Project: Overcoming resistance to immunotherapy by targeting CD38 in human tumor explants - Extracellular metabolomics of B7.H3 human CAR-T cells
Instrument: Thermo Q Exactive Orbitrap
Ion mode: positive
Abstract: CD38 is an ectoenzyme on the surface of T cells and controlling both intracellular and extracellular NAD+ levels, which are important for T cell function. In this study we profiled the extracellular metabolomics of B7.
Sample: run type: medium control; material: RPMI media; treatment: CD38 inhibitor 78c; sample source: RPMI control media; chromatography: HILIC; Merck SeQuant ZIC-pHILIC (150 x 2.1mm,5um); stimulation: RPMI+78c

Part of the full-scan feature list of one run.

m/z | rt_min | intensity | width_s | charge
253.080 | 5.98 | 4.5e5 | 9 | -
86.087 | 5.98 | 3.5e5 | 13 | -
132.109 | 6.00 | 3.0e6 | 17 | -
119.084 | 6.00 | 2.6e6 | 17 | -
132.141 | 6.00 | 2.0e6 | 11 | -
132.114 | 6.00 | 1.1e6 | 18 | -
82.065 | 6.00 | 7.9e5 | 10 | -
115.076 | 6.00 | 7.9e5 | 23 | -
223.165 | 6.00 | 7.0e5 | 13 | -
84.081 | 6.00 | 3.7e5 | 17 | -
132.116 | 6.02 | 7.4e5 | 15 | -
86.103 | 6.02 | 4.4e5 | 21 | -
257.147 | 6.04 | 1.8e6 | 13 | -
132.086 | 6.04 | 1.1e6 | 15 | -
176.140 | 6.04 | 8.6e5 | 20 | -
288.192 | 6.04 | 7.1e5 | 14 | -
358.197 | 6.04 | 5.2e5 | 34 | -
118.090 | 6.06 | 3.6e6 | 17 | -
132.112 | 6.06 | 1.2e6 | 14 | -
118.122 | 6.06 | 1.1e6 | 6 | -
118.095 | 6.06 | 9.6e5 | 10 | -
119.093 | 6.06 | 6.9e5 | 20 | -
291.203 | 6.06 | 5.3e5 | 8 | -
138.049 | 6.11 | 1.9e6 | 5 | -
233.113 | 6.11 | 7.0e5 | 20 | -
276.108 | 6.11 | 6.1e5 | 17 | -
277.103 | 6.11 | 4.8e5 | 14 | -
140.068 | 6.13 | 2.2e6 | 24 | -
175.127 | 6.13 | 9.1e5 | 14 | -
90.066 | 6.13 | 7.6e5 | 14 | -
156.042 | 6.13 | 7.0e5 | 10 | -
215.103 | 6.13 | 3.5e5 | 17 | -
228.098 | 6.15 | 4.2e5 | 16 | -
237.196 | 6.15 | 4.0e5 | 42 | -
248.149 | 6.17 | 1.1e6 | 16 | -
160.097 | 6.17 | 4.1e5 | 6 | -
173.056 | 6.19 | 1.9e6 | 13 | -
225.087 | 6.19 | 7.0e5 | 17 | -
181.097 | 6.19 | 4.7e5 | 16 | -
83.060 | 6.21 | 3.5e6 | 11 | 1
132.062 | 6.21 | 6.9e5 | 9 | -
217.104 | 6.21 | 3.5e5 | 11 | -
239.086 | 6.23 | 5.8e5 | 14 | -
140.082 | 6.23 | 4.3e5 | 21 | -
122.071 | 6.23 | 3.7e5 | 3 | -
214.091 | 6.25 | 1.1e6 | 58 | -
322.107 | 6.25 | 8.6e5 | 13 | -
117.057 | 6.25 | 7.4e5 | 11 | -
377.146 | 6.25 | 6.8e5 | 11 | -
243.053 | 6.25 | 5.9e5 | 24 | -
160.076 | 6.25 | 5.1e5 | 18 | -
150.052 | 6.27 | 2.1e6 | 8 | -
150.067 | 6.27 | 1.1e6 | 22 | -
227.079 | 6.27 | 1.1e6 | 18 | -
130.065 | 6.27 | 1.0e6 | 20 | -
409.187 | 6.27 | 9.7e5 | 13 | 1
142.065 | 6.27 | 7.2e5 | 17 | -
115.054 | 6.27 | 6.8e5 | 16 | -
189.068 | 6.27 | 6.0e5 | 11 | -
132.081 | 6.28 | 3.5e6 | 17 | 1
170.060 | 6.28 | 2.1e6 | 16 | 1
138.055 | 6.28 | 1.1e6 | 6 | -
143.073 | 6.28 | 1.0e6 | 17 | -
160.108 | 6.28 | 9.7e5 | 13 | -
150.107 | 6.28 | 9.2e5 | 14 | -
133.037 | 6.28 | 6.8e5 | 13 | -
194.023 | 6.28 | 6.7e5 | 23 | -
115.021 | 6.28 | 5.1e5 | 9 | -
230.129 | 6.28 | 3.5e5 | 24 | -
156.066 | 6.28 | 3.5e5 | 33 | -
105.037 | 6.30 | 9.5e5 | 21 | -
133.026 | 6.30 | 5.0e5 | 17 | -
135.036 | 6.30 | 5.0e5 | 20 | -
175.087 | 6.30 | 3.6e5 | 40 | -
213.087 | 6.32 | 1.6e6 | 28 | -
249.061 | 6.32 | 1.3e6 | 18 | -
206.095 | 6.32 | 9.6e5 | 15 | -
205.087 | 6.32 | 8.6e5 | 11 | -
160.095 | 6.32 | 5.9e5 | 15 | -
282.120 | 6.32 | 5.6e5 | 15 | -
185.065 | 6.32 | 4.8e5 | 13 | -
109.063 | 6.34 | 2.4e6 | 21 | -
184.108 | 6.34 | 2.2e6 | 24 | -
155.069 | 6.34 | 2.0e6 | 22 | -
188.062 | 6.34 | 1.2e6 | 16 | -
145.084 | 6.34 | 6.8e5 | 13 | -
241.082 | 6.34 | 5.6e5 | 33 | -
119.069 | 6.34 | 5.5e5 | 18 | -
196.097 | 6.34 | 4.6e5 | 23 | -
388.190 | 6.34 | 4.2e5 | 21 | -
125.071 | 6.36 | 3.4e6 | 13 | -
151.058 | 6.36 | 3.1e6 | 21 | -
142.098 | 6.36 | 2.4e6 | 21 | 1
138.055 | 6.36 | 2.1e6 | 15 | 1
87.026 | 6.36 | 1.9e6 | 21 | -
188.064 | 6.36 | 1.1e6 | 14 | -
100.051 | 6.36 | 8.6e5 | 13 | -
134.032 | 6.36 | 7.5e5 | 24 | -
218.121 | 6.36 | 7.2e5 | 25 | -
115.021 | 6.36 | 6.4e5 | 13 | -
